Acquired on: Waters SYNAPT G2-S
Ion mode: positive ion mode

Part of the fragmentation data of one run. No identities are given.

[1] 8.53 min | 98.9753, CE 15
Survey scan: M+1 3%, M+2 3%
strong (>30%): 54.0306 57.2832 89.4023 91.1361

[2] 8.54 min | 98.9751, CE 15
strong (>30%): 54.9356 54.9679 58.9879 63.9142 67.9798 73.0254 78.0129 78.0169 85.9058 92.8648

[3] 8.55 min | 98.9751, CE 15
strong (>30%): 50.1485 71.6893 81.8068
medium (5-30%): 52.5311 71.0946 83.4845 95.3262

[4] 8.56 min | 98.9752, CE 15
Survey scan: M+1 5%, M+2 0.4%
strong (>30%): 73.9599

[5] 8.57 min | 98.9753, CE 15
strong (>30%): 51.9231 59.0801 76.1001 81.0265 83.9397 97.0331
medium (5-30%): 51.0151 52.9808 65.0617 76.0721

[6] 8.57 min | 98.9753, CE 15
strong (>30%): 53.5322 55.9471 64.5860 69.6661 90.9592 92.8159

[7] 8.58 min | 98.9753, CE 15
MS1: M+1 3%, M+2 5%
strong (>30%): 51.0240 60.0403 65.8969 66.0914 66.9392 67.8821 76.9023 80.9933 83.0382 92.0318

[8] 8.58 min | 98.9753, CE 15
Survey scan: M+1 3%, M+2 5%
strong (>30%): 50.9368 67.3580 75.0109 75.4993
medium (5-30%): 69.4626 73.4375

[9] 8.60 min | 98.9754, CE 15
strong (>30%): 52.8238 74.9936 75.1945 84.6460 96.0187
medium (5-30%): 53.0692 53.1841

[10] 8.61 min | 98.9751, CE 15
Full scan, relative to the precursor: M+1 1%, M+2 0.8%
strong (>30%): 57.9630 75.9687 87.0131 88.9485
medium (5-30%): 55.9318

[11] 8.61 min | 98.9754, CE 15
strong (>30%): 53.0838 69.9700 69.9932 83.0379 83.9010 85.0829 86.8843 94.0786 96.9142 96.9206

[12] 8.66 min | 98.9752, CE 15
strong (>30%): 56.9908 68.9430 80.8961 81.9908 86.0878 92.0867 96.0025
medium (5-30%): 72.9484 73.0676 84.0105

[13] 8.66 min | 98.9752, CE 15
strong (>30%): 52.4368 72.2918 76.5105 88.3050 91.3219

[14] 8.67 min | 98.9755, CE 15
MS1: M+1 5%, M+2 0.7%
strong (>30%): 52.0711 55.0286 57.9933 72.9233 76.1044 78.0722 78.0921 82.1056 91.0977 93.0574

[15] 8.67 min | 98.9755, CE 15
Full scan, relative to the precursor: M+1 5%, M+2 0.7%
strong (>30%): 52.6277 53.3079 60.0393 86.8964
medium (5-30%): 74.6363 78.3907

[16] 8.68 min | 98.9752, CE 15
strong (>30%): 56.5577 71.2538 91.3453

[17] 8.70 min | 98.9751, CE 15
strong (>30%): 56.9578 94.8602
medium (5-30%): 54.9449 57.9991 67.9206 74.9048 79.1016 87.0361 88.0977 90.8641

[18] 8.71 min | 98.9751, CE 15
strong (>30%): 52.0197 63.5915 72.1432

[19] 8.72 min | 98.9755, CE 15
strong (>30%): 59.0461 68.1219 78.1103

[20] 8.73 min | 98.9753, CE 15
strong (>30%): 64.4730 73.6905 81.8148 83.8956
medium (5-30%): 68.2633

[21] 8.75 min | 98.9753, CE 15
strong (>30%): 53.0742 54.9021 69.8994 69.9124 70.0354 70.9273 85.0630 86.9004 89.0665 97.0140

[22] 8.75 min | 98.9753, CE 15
strong (>30%): 64.1995 84.6965 88.3761 88.4838 91.7965 92.9025 93.2630

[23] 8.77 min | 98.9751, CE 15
strong (>30%): 57.9734 75.8811
medium (5-30%): 53.0057 57.9068 60.0586 68.8986 73.0926 83.9016 87.8930 91.0590

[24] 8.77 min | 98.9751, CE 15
strong (>30%): 50.2577 56.3382 56.5412 56.8114 63.3265 67.5842 80.4269 89.9466 91.2427 96.9653

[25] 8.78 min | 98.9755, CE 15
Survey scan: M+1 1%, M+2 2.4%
strong (>30%): 53.3317 54.9777 68.5010 81.3975 81.6618 90.0222 94.9250
medium (5-30%): 56.3198

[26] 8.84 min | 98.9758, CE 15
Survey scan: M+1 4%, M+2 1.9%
strong (>30%): 54.2606 61.5086 65.2790 68.7155 70.9472

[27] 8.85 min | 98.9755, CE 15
strong (>30%): 75.0419 77.6894 82.3240 85.1462 86.0152

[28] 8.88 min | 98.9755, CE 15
strong (>30%): 51.9457 52.0364 60.0719 60.9699 64.9193 65.9644 82.9400 85.0876 88.9420 96.9599

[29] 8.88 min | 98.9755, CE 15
strong (>30%): 63.2661 81.4848 86.7115 90.9259 93.8356 94.9640

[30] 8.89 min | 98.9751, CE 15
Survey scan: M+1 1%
strong (>30%): 65.0081 69.8927 70.0863 75.9201 78.0476 81.9543 85.1180 87.0218 96.0003 97.0611

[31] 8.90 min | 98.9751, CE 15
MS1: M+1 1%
strong (>30%): 66.7948 74.2958 74.3109 75.1507 77.6692 81.0160 93.7417

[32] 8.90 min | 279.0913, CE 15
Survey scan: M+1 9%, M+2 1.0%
strong (>30%): 201.0461
medium (5-30%): 173.0508 202.0521
weak (<5%): 134.0589 145.0893 151.0541 155.0846 157.8308 219.0535 263.2072

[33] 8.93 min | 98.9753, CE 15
strong (>30%): 57.3206 59.2325 61.0808 64.4518 70.1907 78.5350 78.5504 85.9135 89.2934 90.3296

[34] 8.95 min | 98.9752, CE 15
strong (>30%): 85.1648 96.2744
medium (5-30%): 54.9259 65.6984 71.7577 75.3280 87.9042 94.7963

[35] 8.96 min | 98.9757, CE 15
strong (>30%): 68.2140 85.3027
medium (5-30%): 62.4173 83.0216 85.1737 85.3960 94.3580 94.9594 97.3218

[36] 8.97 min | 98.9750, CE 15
strong (>30%): 54.8604 54.9745 59.2836 77.7462
medium (5-30%): 51.8911 54.0828 64.9405 67.2737 80.5995 94.5102

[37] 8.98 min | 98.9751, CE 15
strong (>30%): 65.8843 73.2091 80.9726
medium (5-30%): 71.6337 75.2539 79.1999 82.5200 91.7802

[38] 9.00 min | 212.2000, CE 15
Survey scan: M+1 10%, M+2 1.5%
strong (>30%): 66.0851 80.9467 89.0326 116.0285 121.1006 126.0804 127.0213 179.0773 195.0584 195.2348

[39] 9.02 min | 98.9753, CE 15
strong (>30%): 63.0489 83.0529 95.0487

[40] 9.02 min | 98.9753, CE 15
strong (>30%): 56.9165 61.9163 63.0951 66.9148 68.9346 77.9061 83.9485 86.8839 89.0726 96.9900

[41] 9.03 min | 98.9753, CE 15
strong (>30%): 50.3153 55.2891 57.5383 78.7262

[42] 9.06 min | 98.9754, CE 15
strong (>30%): 51.0353 55.0222 56.0581 60.9989 61.0048 67.0266 71.8837 73.0293 73.9008 91.0401

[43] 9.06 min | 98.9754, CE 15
strong (>30%): 51.0212 56.5393 57.7340 60.1874 71.8606 78.3440 81.0131

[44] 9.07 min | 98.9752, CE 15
strong (>30%): 51.0325 52.9386 67.0718 76.0665 77.0794 77.9260 81.0798 83.9696 85.0788 86.9580

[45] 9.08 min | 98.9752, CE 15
strong (>30%): 54.4395 59.3662 65.5457 68.4548 80.2179 80.8186 88.5308
medium (5-30%): 72.1589

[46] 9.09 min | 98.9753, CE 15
strong (>30%): 50.3914 53.5097 57.7107 58.2724 61.9837 62.6583 62.9300 87.3501 88.8575 92.5323

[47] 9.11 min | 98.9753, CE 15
strong (>30%): 58.1365 58.2066 71.1351

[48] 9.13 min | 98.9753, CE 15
strong (>30%): 61.2316 85.6435 89.2064

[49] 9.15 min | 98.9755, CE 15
strong (>30%): 50.5364 50.7189

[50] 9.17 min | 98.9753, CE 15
strong (>30%): 55.6294 72.2027 74.7049 76.4553 80.7919 84.1373
medium (5-30%): 55.0069 58.3812 60.0620 60.1277

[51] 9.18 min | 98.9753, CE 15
strong (>30%): 81.8649
medium (5-30%): 89.3804

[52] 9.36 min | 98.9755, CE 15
strong (>30%): 77.8932

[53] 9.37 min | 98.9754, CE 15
strong (>30%): 55.0416 55.9789 56.9733 58.0503 73.9421 76.0538 80.0794 90.0833 91.1033 97.0666

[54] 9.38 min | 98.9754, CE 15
strong (>30%): 76.9394

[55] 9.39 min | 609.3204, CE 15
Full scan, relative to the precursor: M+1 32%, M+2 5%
strong (>30%): 113.9017 527.2529 609.3222
medium (5-30%): 54.9470 68.0208 73.8994 96.9856 162.8844 421.2201 429.1982

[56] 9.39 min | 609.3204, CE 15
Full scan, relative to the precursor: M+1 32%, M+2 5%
strong (>30%): 152.1884 351.2456 393.3773 609.3171 609.3294
medium (5-30%): 122.0654 216.9383 349.7844 421.2194 544.4314

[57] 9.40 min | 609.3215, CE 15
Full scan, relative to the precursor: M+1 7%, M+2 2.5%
strong (>30%): 609.3196
medium (5-30%): 71.9435 169.9659 239.1117 307.0079 388.1583 424.0025 432.1466 477.0193 580.7825

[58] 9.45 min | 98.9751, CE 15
strong (>30%): 60.8047 69.4658 75.1486 83.8859 85.3270

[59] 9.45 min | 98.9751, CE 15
strong (>30%): 60.1518 62.9942

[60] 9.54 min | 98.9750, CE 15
strong (>30%): 51.9678 54.0402 56.0843 57.9052 64.0226 75.0046 76.0061 81.9123 87.1026 88.0374

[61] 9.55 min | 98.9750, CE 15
strong (>30%): 51.0203 54.6024 57.1193 95.9412

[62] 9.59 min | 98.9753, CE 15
strong (>30%): 63.2328

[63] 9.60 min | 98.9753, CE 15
strong (>30%): 99.1726

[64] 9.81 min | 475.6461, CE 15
strong (>30%): 136.0615 138.0645 159.0577 243.1146 261.1187 261.1279 263.1288
medium (5-30%): 256.0807 300.9797 330.0552

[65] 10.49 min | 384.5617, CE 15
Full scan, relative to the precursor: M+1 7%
strong (>30%): 88.0217 116.0388 136.0623 225.1822 243.1142 257.9579 282.2423 297.1874 322.1148 369.1430

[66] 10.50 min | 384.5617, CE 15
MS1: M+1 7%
strong (>30%): 95.0487 124.1125 136.0618 261.1312 295.0474 331.2646
medium (5-30%): 131.0851 256.7941 261.1226 357.2802

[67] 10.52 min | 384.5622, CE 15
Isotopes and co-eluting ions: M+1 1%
strong (>30%): 136.0631
medium (5-30%): 99.0595 143.0876 235.1411 251.0760 285.2639 291.1485 310.7992 325.1783 326.1397

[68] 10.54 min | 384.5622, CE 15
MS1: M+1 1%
strong (>30%): 113.0583 136.0607 147.0903 200.9776 219.1487 265.2585 273.1790 282.2449 356.2010 369.2350

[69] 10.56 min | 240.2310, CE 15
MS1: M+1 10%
strong (>30%): 240.2343
medium (5-30%): 95.0864 96.0444 184.1769 185.0703 204.0824 222.1645

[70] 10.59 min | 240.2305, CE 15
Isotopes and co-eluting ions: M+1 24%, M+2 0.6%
strong (>30%): 84.0931 97.1032 132.9112 152.0499 196.0220 201.2512 202.2570 216.7820 230.0856 240.2334

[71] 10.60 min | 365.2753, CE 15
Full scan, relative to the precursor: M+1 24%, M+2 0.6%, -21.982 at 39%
strong (>30%): 123.9178 127.0560 133.9918 249.7790 262.2137 281.2509 295.1860 308.2756 348.2374 348.3042

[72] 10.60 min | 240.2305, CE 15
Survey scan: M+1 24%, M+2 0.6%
strong (>30%): 70.0657 182.1612 219.0436 240.2323
medium (5-30%): 155.0479 195.0899 196.0961 211.0953

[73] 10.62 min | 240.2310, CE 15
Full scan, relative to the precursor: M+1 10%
strong (>30%): 70.0204 79.0008 99.8890 115.1349 120.0790 142.1187 213.8417 214.8238 228.0052 240.2322

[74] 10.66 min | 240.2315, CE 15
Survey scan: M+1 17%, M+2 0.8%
strong (>30%): 112.0737 149.1209 174.8020 184.1084 185.2068 196.2071 203.9921 227.2497 240.2313
medium (5-30%): 211.1204

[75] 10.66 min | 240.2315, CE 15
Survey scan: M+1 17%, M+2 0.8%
strong (>30%): 240.2341
medium (5-30%): 91.0296 123.1123 139.8589 143.0588 144.0645 146.0861 162.0746 165.0756 188.1652

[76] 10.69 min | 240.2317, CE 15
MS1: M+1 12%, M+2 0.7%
strong (>30%): 89.0146 240.2332
medium (5-30%): 114.0453 147.0794 168.8571 174.1063

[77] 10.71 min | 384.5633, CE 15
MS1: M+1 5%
strong (>30%): 136.0616
medium (5-30%): 72.0449 171.0830 266.2168 269.2100 282.2426 285.2257 323.7617 341.0980 367.2446

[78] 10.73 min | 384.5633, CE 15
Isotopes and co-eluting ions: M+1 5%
strong (>30%): 87.0440 136.0616 176.9960 283.2463
medium (5-30%): 136.1743 209.1056 261.1260 282.2424 305.1109 309.2203

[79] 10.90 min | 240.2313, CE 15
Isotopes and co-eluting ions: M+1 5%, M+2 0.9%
strong (>30%): 132.0524 152.0636 162.1788 187.0381 193.9719 197.0940 215.1087 225.1474

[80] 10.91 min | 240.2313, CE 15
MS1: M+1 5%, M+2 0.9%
strong (>30%): 202.0960 218.1414 225.1075 240.2348

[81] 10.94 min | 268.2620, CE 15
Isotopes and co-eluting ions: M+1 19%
strong (>30%): 268.2633
medium (5-30%): 95.0856 105.0689 138.0888 166.1951 170.0733 171.0918 215.1414 240.0619 240.2320

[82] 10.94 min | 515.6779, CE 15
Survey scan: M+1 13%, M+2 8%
strong (>30%): 136.0627 261.1279
medium (5-30%): 88.0229 109.0998 141.0666 262.1316 312.0443 330.0562 428.0340 434.6594

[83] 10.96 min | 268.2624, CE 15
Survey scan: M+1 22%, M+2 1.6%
strong (>30%): 268.2634
medium (5-30%): 119.0352 156.0782 164.0925 187.1001 255.0876

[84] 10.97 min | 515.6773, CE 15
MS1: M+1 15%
strong (>30%): 136.0621 243.1175 261.1260 428.0292
medium (5-30%): 117.0349 132.0493 159.0590 167.8396 361.1719 408.0731

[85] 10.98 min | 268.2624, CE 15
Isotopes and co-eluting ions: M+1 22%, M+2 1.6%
strong (>30%): 268.2622
medium (5-30%): 71.0477 85.9741 158.0723 226.1257 226.1783 240.2316 241.2341 254.1406 255.0883

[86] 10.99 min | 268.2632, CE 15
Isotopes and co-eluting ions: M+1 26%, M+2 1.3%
strong (>30%): 268.2642
medium (5-30%): 67.0553 88.8968 108.0804 113.9549 140.9436 148.9877 159.0961 185.0818 222.2445

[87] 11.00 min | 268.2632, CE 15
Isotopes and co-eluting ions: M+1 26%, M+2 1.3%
strong (>30%): 103.0559 268.2613
medium (5-30%): 103.9583 120.0915 121.0895 148.0613 193.8272 200.1156 225.0359 241.2318

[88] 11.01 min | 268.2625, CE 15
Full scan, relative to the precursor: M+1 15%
strong (>30%): 90.8829 105.8594 106.1425 136.9205 137.0481 148.0014 159.0926 203.2117 260.0023 268.2616

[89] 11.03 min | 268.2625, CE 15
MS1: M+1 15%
strong (>30%): 167.1070 207.2462 268.2618
medium (5-30%): 131.0737 139.0373 183.1163 194.0738 194.0790 208.0692 213.1258

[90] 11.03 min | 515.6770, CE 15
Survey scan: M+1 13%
strong (>30%): 136.0610 261.1214 261.1285
medium (5-30%): 107.0828 114.0391 159.0553 205.1705 243.1126 428.0349 507.9990

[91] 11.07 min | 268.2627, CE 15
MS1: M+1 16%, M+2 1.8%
strong (>30%): 212.1047 268.2609
medium (5-30%): 67.0533 95.0837 105.0679 130.0652 171.1140 207.1129 213.0334

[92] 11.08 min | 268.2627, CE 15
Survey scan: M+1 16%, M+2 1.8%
strong (>30%): 268.2650
medium (5-30%): 98.0627 182.0826 182.1888 197.0707 210.1868 214.0930 252.1229 252.2062

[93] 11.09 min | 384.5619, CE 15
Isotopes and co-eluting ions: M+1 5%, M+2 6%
strong (>30%): 136.0622 282.2423
medium (5-30%): 120.9722 160.0985 173.1354 178.9495 187.1476 262.1317 266.1173 330.0600

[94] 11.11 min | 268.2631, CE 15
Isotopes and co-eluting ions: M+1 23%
strong (>30%): 268.2621
medium (5-30%): 100.0792 114.9785 129.0710 204.0623 204.9192 210.1879 218.9854 251.1203

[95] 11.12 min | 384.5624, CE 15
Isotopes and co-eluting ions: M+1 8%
strong (>30%): 87.0577 136.0608 187.7905 341.0675
medium (5-30%): 230.1882 243.1095 243.1198 263.2156 284.2531 305.2414

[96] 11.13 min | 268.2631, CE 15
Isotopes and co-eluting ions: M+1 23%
strong (>30%): 268.2628
medium (5-30%): 54.0338 67.0540 84.0785 157.0985 169.0758 171.0869 231.1124 233.1287

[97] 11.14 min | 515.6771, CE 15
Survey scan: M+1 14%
strong (>30%): 136.0614 261.1306
medium (5-30%): 91.0561 95.0863 161.1339 261.1224 262.1261 295.1826 368.3344 429.1476

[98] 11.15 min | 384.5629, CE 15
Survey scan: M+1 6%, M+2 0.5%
strong (>30%): 133.0640 136.0595 142.0854 146.0243 201.1003 226.1849 257.2350 263.1212 282.1665 282.2418

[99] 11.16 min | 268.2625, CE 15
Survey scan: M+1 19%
strong (>30%): 268.2604
medium (5-30%): 138.0888 140.0697 200.0885 202.9379 208.1617 210.1870 211.2060 212.2111 224.7480

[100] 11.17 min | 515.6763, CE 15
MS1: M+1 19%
strong (>30%): 136.0610 261.1248
medium (5-30%): 79.0538 159.0595 263.1182 320.1649 330.0585 355.2761 428.0345 473.2290

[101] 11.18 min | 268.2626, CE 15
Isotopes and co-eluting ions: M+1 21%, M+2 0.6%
strong (>30%): 137.1342 225.0326 250.1854 268.2621
medium (5-30%): 131.0613 185.1329 192.7858 226.0993 229.1462

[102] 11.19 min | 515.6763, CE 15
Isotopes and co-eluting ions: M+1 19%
strong (>30%): 136.0620 261.1251 261.1303
medium (5-30%): 159.0607 184.0941 243.1179 262.1262 341.0961 400.7662 413.1698

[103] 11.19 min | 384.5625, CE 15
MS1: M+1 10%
strong (>30%): 136.0623 137.0626 236.1466 279.2271 282.1312 282.2424 302.0468 350.1570 366.1731
medium (5-30%): 158.9850

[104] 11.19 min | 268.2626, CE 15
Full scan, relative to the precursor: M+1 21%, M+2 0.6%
strong (>30%): 268.2608
medium (5-30%): 109.0277 109.1006 119.0352 126.1269 140.0011 148.0837 150.9335 186.9604 199.1239

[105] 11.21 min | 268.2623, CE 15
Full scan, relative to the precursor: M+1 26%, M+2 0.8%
strong (>30%): 83.0867 150.8144 170.0891 228.1250 255.1198 268.2641
medium (5-30%): 112.0885 148.0874 169.1019 210.1783

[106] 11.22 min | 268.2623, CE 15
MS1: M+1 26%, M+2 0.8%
strong (>30%): 171.0674 268.2613
medium (5-30%): 95.0816 109.1029 169.0730 183.0775 201.0453 210.1815 230.1397 231.1475

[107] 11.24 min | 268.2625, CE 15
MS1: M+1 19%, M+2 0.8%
strong (>30%): 268.2643
medium (5-30%): 83.0608 109.1000 123.1129 170.0948 171.0938 198.1030 201.0397 211.2489 239.0870

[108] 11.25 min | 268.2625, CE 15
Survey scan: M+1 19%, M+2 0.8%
strong (>30%): 268.2641
medium (5-30%): 93.0701 161.1039 184.1250 203.0093 217.1289 226.0619 241.1448
weak (<5%): 240.2267

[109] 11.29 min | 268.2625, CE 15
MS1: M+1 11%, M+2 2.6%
strong (>30%): 111.1188 268.2645
medium (5-30%): 106.0680 109.1007 157.1022 164.0889 179.0314 225.0721 226.0239 252.1375

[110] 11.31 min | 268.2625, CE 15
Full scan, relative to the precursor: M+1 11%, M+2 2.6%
strong (>30%): 150.0755 158.0560 175.1457 268.2662
medium (5-30%): 67.0556 116.9759 119.0611 147.1156 205.1022 209.1278

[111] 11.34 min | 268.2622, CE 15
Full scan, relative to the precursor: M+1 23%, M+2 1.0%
strong (>30%): 268.2596
medium (5-30%): 133.0624 141.0699 186.1038 186.1371 208.0904 211.1448 238.8064 239.0878

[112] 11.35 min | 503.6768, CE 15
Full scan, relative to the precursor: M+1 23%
strong (>30%): 136.0617 261.1249 262.1258
medium (5-30%): 85.0657 108.0765 237.9841 272.8693 297.3231 313.7219 377.1437

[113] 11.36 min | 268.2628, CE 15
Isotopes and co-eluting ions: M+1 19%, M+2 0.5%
strong (>30%): 268.2641
medium (5-30%): 109.1029 129.8506 137.0584 163.9770 184.1126 189.1111 191.1503 194.1284 210.1879

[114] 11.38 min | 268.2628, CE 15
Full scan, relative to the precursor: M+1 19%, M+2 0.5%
strong (>30%): 128.0490 237.1361 240.2620 268.2606
medium (5-30%): 135.0952 148.0766 154.0374 167.0872 189.0776 240.2278

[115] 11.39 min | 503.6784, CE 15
strong (>30%): 136.0622 180.1351 240.8043 261.1254 261.1320 330.0613 374.3429 428.0286 428.4803 432.9118

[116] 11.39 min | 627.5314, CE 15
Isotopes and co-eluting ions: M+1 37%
strong (>30%): 341.3049 627.5234 627.5342
medium (5-30%): 67.0533 105.0704 121.1044 199.1515 270.2255 343.3120 596.9799

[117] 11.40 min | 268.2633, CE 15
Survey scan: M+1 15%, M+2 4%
strong (>30%): 268.2618
medium (5-30%): 67.9405 123.1180 185.8146 212.9023 224.0632 230.1399 252.1942
weak (<5%): 147.8548 156.0892

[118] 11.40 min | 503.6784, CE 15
strong (>30%): 136.0624 261.1248
medium (5-30%): 102.0391 149.0760 188.0986 262.1300 410.0252 428.0277 429.0383 468.3672
